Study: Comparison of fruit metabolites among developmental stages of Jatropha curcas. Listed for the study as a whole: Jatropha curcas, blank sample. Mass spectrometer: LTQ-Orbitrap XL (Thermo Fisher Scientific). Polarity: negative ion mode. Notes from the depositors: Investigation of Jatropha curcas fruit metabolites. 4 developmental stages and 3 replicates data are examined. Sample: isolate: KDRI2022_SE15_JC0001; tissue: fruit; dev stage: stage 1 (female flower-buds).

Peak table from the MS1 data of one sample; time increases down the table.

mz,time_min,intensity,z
511.108,18.42,1.2e6,1
814.212,18.42,8.7e5,1
167.035,18.42,6.8e5,-
685.072,18.42,5.3e5,1
287.077,18.42,3.5e5,1
1331.307,18.42,3.2e5,1
870.259,18.42,3.1e5,1
663.192,18.42,3.1e5,1
528.098,18.42,2.3e5,1
197.045,18.42,2.0e5,-
375.072,18.42,1.6e5,-
427.181,18.42,1.5e5,-
901.173,18.42,1.5e5,-
1203.297,18.44,7.7e5,1
919.250,18.44,7.1e5,1
559.036,18.44,6.1e5,2
1115.178,18.44,3.1e5,1
739.244,18.47,7.6e5,1
728.086,18.47,4.5e5,2
744.080,18.47,3.4e5,2
1269.313,18.47,2.0e5,1
987.167,18.50,1.1e6,1
686.201,18.50,6.8e5,1
690.203,18.50,4.5e5,1
1106.268,18.50,3.0e5,2
725.265,18.50,2.6e5,1
662.130,18.50,2.5e5,2
557.061,18.50,2.2e5,-
506.142,18.50,2.1e5,-
173.045,18.50,2.0e5,-
1275.819,18.50,1.9e5,-
517.155,18.50,1.7e5,-
897.135,18.50,1.6e5,2
493.080,18.50,1.4e5,-
559.058,18.50,1.4e5,-
742.249,18.50,1.4e5,-
631.057,18.52,9.3e5,1
638.046,18.52,7.6e5,2
1277.100,18.52,7.5e5,1
937.218,18.52,7.0e5,2
